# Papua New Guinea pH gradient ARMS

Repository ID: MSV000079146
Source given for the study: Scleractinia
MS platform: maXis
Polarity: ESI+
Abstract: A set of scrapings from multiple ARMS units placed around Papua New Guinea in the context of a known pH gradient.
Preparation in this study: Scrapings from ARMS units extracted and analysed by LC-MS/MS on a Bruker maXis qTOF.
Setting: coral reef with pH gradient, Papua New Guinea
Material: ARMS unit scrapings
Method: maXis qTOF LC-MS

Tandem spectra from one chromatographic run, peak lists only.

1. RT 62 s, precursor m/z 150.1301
> 25 %	134.0946 135.1032
5–25 %	104.0078 120.0785 122.0198 127.0053 132.0791 134.9374 136.1075

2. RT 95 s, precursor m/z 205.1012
> 25 %	91.0521 115.0515 118.0638 143.0701
5–25 %	98.9598 101.9479 117.0503 119.0679 124.9413 132.0791 141.0555 143.0540 144.0802 144.9011 145.0847 145.9259 146.0569 152.9493 159.0917 170.0768 171.0177 171.0619
≤ 5 %	142.0664

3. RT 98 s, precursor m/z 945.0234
> 25 %	107.9620 350.8921 535.8415 701.0341 763.9432 773.7549 821.7147 865.3052 943.3118

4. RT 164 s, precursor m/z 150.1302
> 25 %	134.0952 135.1025
5–25 %	91.0546 105.0315 107.0708 119.0680 120.0757 121.0809 134.8383 135.0024 135.1713 136.1068 150.1272

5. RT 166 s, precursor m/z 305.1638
> 25 %	101.9459 107.0089 125.0971 127.0300 141.0059 152.9469 166.9971 173.0381 174.8887 176.9503 177.1542 180.9491 191.9403 194.9102 199.0357 214.8685 226.9071 228.9732 234.9352 241.0851 261.1230 263.9090

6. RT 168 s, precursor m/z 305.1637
> 25 %	101.9540 159.0241 166.1111 168.9317 178.0110 195.1049 200.9723 230.0558 235.9156 236.9132 244.9199 245.0787 247.9379 248.9134 254.9150 261.9697 272.8917 288.8669 299.1760 301.8360

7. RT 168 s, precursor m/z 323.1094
> 25 %	100.9892 145.0169 163.0276 189.0421 207.0559 233.0687 277.1036 303.1451
5–25 %	101.1257 123.0555 124.9859 140.1047 160.9196 170.8930 181.0389 187.0312 193.0034 206.9266 216.8599 225.0632 230.0075 233.1938 247.1269 248.1479 249.0547 251.0752 251.7190 252.0664 253.2464 259.0818 277.0035 277.2122 300.8686 308.1093

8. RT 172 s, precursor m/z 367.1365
> 25 %	163.0260 233.0685 277.0943 321.1190 347.1653
5–25 %	120.0385 141.9932 146.0150 175.0679 183.0192 188.9166 189.0453 201.0005 203.0570 207.0526 215.0641 217.1355 218.0073 220.8316 224.9318 225.9358 230.9169 233.1117 251.0784 257.9842 259.0914 273.0758 277.0134 278.0943 283.9059 296.1269 297.2376 306.1317 320.7425 322.1127 323.0492

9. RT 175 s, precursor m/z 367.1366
> 25 %	207.0554 233.0678 277.0949 347.1755
5–25 %	111.1179 145.0170 147.9622 159.9716 183.9115 189.0429 206.9266 209.0620 215.0641 215.1747 218.9221 233.9602 234.0850 249.9254 250.9648 251.0781 252.1327 259.0721 265.1392 279.1041 279.8661 282.9810 294.9431 296.1132 297.1655 318.9059 321.1135 328.7942 341.2332 348.1730 349.1852 365.1802

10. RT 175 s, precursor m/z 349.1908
> 25 %	101.9479 121.0962 141.9055 150.8840 159.1019 172.0030 199.0695 217.0152 229.0275 245.0662 247.9033 265.1424 271.0241 278.8814 283.1150 283.9595 284.9228 295.0217 307.8717 311.0050 337.1394 347.1189
5–25 %	136.9704

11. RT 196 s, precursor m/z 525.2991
> 25 %	173.1163 227.0914 256.8531 279.0802 285.0565 291.0452 307.0404 307.2567 313.0468 319.2287 323.1092 323.1399 323.9612 325.9738 328.0576 333.1563 339.9069 354.8210 357.4011 363.1999 396.9671 398.0266 435.1945 436.9857 473.1333 473.9128 484.8674 523.3062
5–25 %	221.1150 440.1658

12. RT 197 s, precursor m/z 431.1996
> 25 %	227.0876
5–25 %	111.1135 127.0388 151.0744 162.9155 166.9095 175.0280 180.9301 194.9378 198.9737 206.9291 214.9120 225.2150 228.0866 229.0814 229.1928 232.8864 235.9396 257.9645 289.8617 290.8723 298.7384 310.8466 310.8992 310.9308 317.1946 318.9160 325.2199 331.1689 338.8622 347.9791 358.3577 365.9628 385.1295

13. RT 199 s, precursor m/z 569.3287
> 25 %	158.9639 171.0465 189.0835 249.1615 287.0769 288.0860 299.1863 304.0598 307.1423 330.2141 343.8710 349.9316 370.8491 373.0984 380.4498 385.8374 426.3108 426.9233 432.7784 460.8089 489.0540
5–25 %	433.7726 565.9173

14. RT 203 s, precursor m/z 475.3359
> 25 %	135.0001 149.0123 173.0775 188.1051 207.0641 222.1200 225.0751 229.9411 247.0893 253.0089 256.8985 267.0157 273.0627 292.0111 304.9594 308.3224 310.2089 315.9241 319.1904 329.8959 370.0601 370.3895 375.1041 385.4428 388.3632 415.2517 434.8428 441.8806 445.8220 463.8859 468.8629 473.2818
5–25 %	359.0822

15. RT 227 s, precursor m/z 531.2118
> 25 %	173.0773 218.9278 237.0170 261.1486 280.9322 295.0316 328.9057 344.9306 369.1680 370.0289 381.1911 391.1460 392.1290 409.1941 413.3512 420.1687 430.2074 431.1853 433.1920 448.1606 448.9827 449.1641 450.1431 473.2075 474.1786 474.8367 475.1707 476.1603 488.2175 497.2118 525.3439
5–25 %	248.9664 302.1260 371.0096 438.4727 473.7791

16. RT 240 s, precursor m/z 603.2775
> 25 %	313.1251
5–25 %	209.0766 213.0665 248.8600 265.1846 282.9007 302.9260 305.1053 313.1814 314.1281 314.1613 315.1268 352.9387 362.8822 372.9831 376.9487 380.9002 382.0080 385.4427 401.9601 411.9610 413.4488 413.8941 439.8413 489.2521 496.9728 497.8428 507.4897 517.2155 525.8692 542.1634
≤ 5 %	288.9277 338.8555 362.8443 455.0679 508.0816

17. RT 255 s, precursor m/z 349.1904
> 25 %	123.0421 133.0002 134.9999 139.0323 182.9248 201.0228 213.0460 218.9720 224.9464 231.0709 249.0324 255.9835 259.8861 287.1103 287.1575 297.9789 298.0510 319.2326 335.1614 347.1482
5–25 %	99.0509

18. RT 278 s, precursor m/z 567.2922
> 25 %	91.0674 91.9775 123.0439 138.1018 201.8979 223.9142 237.0684 279.1529 292.0948 300.9191 305.1492 315.1908 318.0806 318.9437 319.2566 337.1271 344.9074 372.9085 375.0330 375.1756 386.3951 388.3261 403.3962 405.9184 415.3026 416.8249 439.2219 441.0507 456.1960 481.0266 493.2155 494.1043 564.9779 565.3091
5–25 %	501.2525

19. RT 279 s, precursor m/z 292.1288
> 25 %	124.9943 130.9944 132.0878 136.0119 137.0956 147.0310 149.0117 149.0943 152.0738 156.0111 158.9933 160.0415 161.0477 186.1061 189.0444 190.0253 201.9601 202.0874 205.0662 232.1151 235.1266 236.1286 244.0070 244.1292 247.0601 248.8684 249.1438 253.1367 263.1359 274.1215 290.0790

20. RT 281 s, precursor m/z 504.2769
> 25 %	133.0614 170.1018 186.0975 211.0972 253.1880 267.1180 310.1437 319.2274 337.1190 337.2396 338.2528 341.0256 354.2837 367.1842 391.3116 392.1742 400.1879 400.4706 405.2441 429.2512 453.2412 456.2460 459.0901 461.2461 466.1746 468.2394 474.2533 486.2434 487.2129 488.2414 488.2949 495.2497 496.2645 496.7523 501.2157

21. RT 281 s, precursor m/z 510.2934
> 25 %	337.2517 437.1463 456.2548 457.2526 474.2577 475.2712 504.2559 504.7776
5–25 %	147.1127 159.1159 161.1281 173.1314 188.9181 195.1064 281.2241 320.1134 338.2638 358.2430 366.2390 380.1679 398.1838 400.1839 403.0676 412.2781 417.2239 423.8174 426.2341 428.2663 430.2868 435.2509 445.7097 449.2798 453.7371 464.1743 476.2767 508.2545

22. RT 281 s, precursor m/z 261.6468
> 25 %	105.0681 107.0793 136.9207 145.0969 147.1128 160.9893 166.0536 181.0713 182.9750 193.0824 195.0648 198.0223 199.0627 201.0077 202.9622 213.1292 216.9729 217.0432 219.0799 226.1140 227.9432 230.1178 234.9583 244.1341 244.9028 251.0894 259.0226

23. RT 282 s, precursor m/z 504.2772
> 25 %	135.0015 216.9230 256.2498 269.0994 291.1868 298.8885 329.0341 332.1642 334.0676 338.9890 344.9030 363.3465 372.9078 373.0308 386.1987 390.3242 391.1858 395.2308 412.0514 423.3261 435.8491 438.3040 450.2128 467.4389 469.0927 486.2438 487.2658 489.3240 500.8372 502.4562
5–25 %	502.0004

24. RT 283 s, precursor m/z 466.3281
> 25 %	158.0784 209.1318 213.1631 227.1445 302.1749 319.2389 337.2487 338.2516 412.2841 413.2934
5–25 %	93.0708 131.0813 145.0991 147.1163 157.1027 159.1250 161.1327 169.1029 173.1294 176.1487 177.1274 183.1129 185.0950 199.1464 211.1508 212.1262 224.1329 225.1572 227.1840 228.1432 238.1825 250.1460 271.1119 283.2064 295.2037 320.2412

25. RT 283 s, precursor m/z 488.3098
> 25 %	98.9775 137.0539 153.0893 179.9061 205.0950 226.9475 234.1088 247.8995 272.9402 275.1278 279.1533 309.2343 312.9059 322.9196 342.1598 344.9930 367.9029 375.0760 391.2461 413.2701 414.2654 426.1371 432.2930 470.2956 471.2903
5–25 %	225.1103 337.8589 393.0472 398.9005 405.7987 420.8701 453.2896 465.7982 472.2823

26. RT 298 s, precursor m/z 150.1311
> 25 %	134.0943 135.1034 136.1050 150.1281
5–25 %	78.0484 91.0546 118.0706 119.0703 120.0798 121.0891 132.0787 134.9440 135.0642 135.1683
≤ 5 %	104.0481 105.0564 106.0635 134.8446 134.9786 136.0240 148.1093

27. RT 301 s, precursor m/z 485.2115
> 25 %	195.0612 213.0718 281.0995 295.1160 299.1064 381.1501 385.1457
5–25 %	98.9795 109.0254 123.0397 160.9823 166.0876 173.0745 187.0525 196.0634 209.0806 214.0899 251.1313 262.9169 264.9571 274.9067 294.8706 296.1201 299.1855 300.1084 301.1164 302.3333 303.9029 317.9108 326.0529 350.9143 353.2333 368.9726 382.1554 407.2313 470.3582

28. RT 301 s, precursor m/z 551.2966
> 25 %	104.0991 107.9640 127.1105 175.0332 184.0748 185.0409 199.0550 231.1281 241.9228 262.9249 262.9347 262.9472 263.9926 273.1804 288.9203 297.1237 301.1199 305.1184 328.9090 331.8753 350.8919 374.2286 389.2294 399.0954 400.1815 419.1164 435.1986 485.1938 533.2645 549.3453
5–25 %	263.2979 287.1335 503.2382 520.8734 536.3389 549.2712

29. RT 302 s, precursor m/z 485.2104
> 25 %	195.0632 209.0777 213.0721 295.1138 296.1199 299.1139 300.1237 381.1483 385.1409
5–25 %	136.0282 156.0385 159.0938 189.1267 196.0733 200.8841 207.0862 210.0782 216.9793 245.1152 265.0638 271.0920 295.1541 301.1113 313.1240 313.9060 321.0373 327.9240 330.0140 355.7622 365.1774 380.9300 382.1467 385.1796 386.1429 467.2508 483.2625

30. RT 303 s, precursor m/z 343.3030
> 25 %	240.2311
5–25 %	95.0860 97.0994 99.0388 110.8680 121.0607 123.0793 123.1168 130.9968 141.9287 142.9334 158.9260 165.1628 177.0293 180.0048 180.9807 183.1684 191.0282 194.0382 196.1537 197.0019 220.0005 241.2315 263.9018 294.8635
≤ 5 %	109.1001 242.2787 302.1323
